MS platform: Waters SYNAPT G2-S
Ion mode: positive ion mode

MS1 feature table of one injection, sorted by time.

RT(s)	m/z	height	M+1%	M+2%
58	190.052	7.4e2	-	-
58	165.103	6.6e2	-	-
58	348.051	5.5e2	-	-
59	283.140	7.5e3	-	-
59	304.103	4.5e3	-	-
59	128.071	3.8e3	-	-
59	226.119	2.9e3	-	-
59	515.209	1.9e3	-	-
59	370.172	1.8e3	-	-
59	610.200	9.8e2	-	-
59	317.171	9.7e2	-	-
59	239.014	5.5e2	-	-
59	173.002	4.0e2	-	-
60	291.105	4.5e3	-	-
60	189.076	3.1e3	-	-
60	185.092	2.7e3	-	-
60	198.075	2.6e3	-	-
60	167.082	2.1e3	-	-
60	149.071	1.8e3	-	-
60	211.108	1.2e3	-	-
60	171.065	7.6e2	-	-
60	227.052	6.1e2	-	-
60	129.014	4.4e2	-	-
60	144.036	4.3e2	-	-
61	407.116	3.9e3	-	-
61	442.099	3.3e3	-	-
61	185.056	3.2e3	-	-
61	526.127	3.1e3	-	-
61	303.113	3.0e3	-	-
61	423.090	2.7e3	-	-
61	215.140	2.4e3	-	-
61	270.096	2.1e3	-	-
61	168.029	1.9e3	-	-
61	194.082	1.8e3	-	-
61	282.134	1.6e3	-	-
61	371.058	1.2e3	-	-
61	399.044	1.1e3	-	-
61	145.031	9.2e2	-	-
61	180.086	9.0e2	-	-
61	361.086	8.7e2	-	-
61	206.102	8.4e2	-	-
61	230.103	6.6e2	-	-
61	163.040	5.6e2	-	-
61	163.123	4.7e2	-	-
62	244.155	3.5e3	-	-
62	104.071	2.6e3	-	-
62	298.092	1.9e3	-	-
62	270.109	1.7e3	-	-
62	137.059	1.6e3	-	-
62	182.998	9.5e2	-	-
63	130.087	6.5e3	-	-
63	172.097	6.5e3	-	-
63	223.145	5.7e3	-	-
63	146.060	5.0e3	-	-
63	289.116	4.0e3	-	-
63	225.123	3.6e3	-	-
63	126.092	3.5e3	-	-
63	154.086	3.4e3	-	-
63	305.089	2.9e3	-	-
63	249.124	2.6e3	-	-
63	237.087	2.5e3	-	-
63	311.124	1.7e3	-	-
63	179.118	1.2e3	-	-
63	107.050	7.7e2	-	-
63	332.078	7.0e2	-	-
63	370.053	6.4e2	-	-
63	164.107	5.4e2	-	-
63	314.066	3.7e2	-	-
64	324.105	3.9e3	-	-
64	151.061	3.8e3	-	-
64	348.069	2.5e3	-	-
64	361.209	2.3e3	-	-
64	287.074	2.1e3	-	-
64	169.062	2.1e3	-	-
64	170.093	2.0e3	-	-
64	187.019	1.9e3	-	-
64	402.145	1.2e3	-	-
64	340.064	1.1e3	-	-
64	286.091	1.0e3	-	-
64	143.035	9.0e2	-	-
64	134.028	8.7e2	-	-
64	159.028	7.8e2	-	-
64	192.066	6.3e2	-	-
64	183.024	5.1e2	-	-
65	174.055	3.3e3	-	-
65	186.077	2.6e3	-	-
65	159.074	2.1e3	-	-
65	349.070	1.7e3	-	-
65	220.919	1.1e3	-	-
65	322.053	1.1e3	-	-
65	332.098	5.8e2	-	-
65	339.114	5.5e2	-	-
65	349.132	4.1e2	-	-
65	280.080	4.1e2	-	-
67	197.003	4.7e3	-	-
67	169.008	4.5e3	-	-
67	132.102	4.5e3	-	-
67	110.060	3.5e3	-	-
67	616.258	2.1e3	-	-
67	407.116	2.1e3	-	-
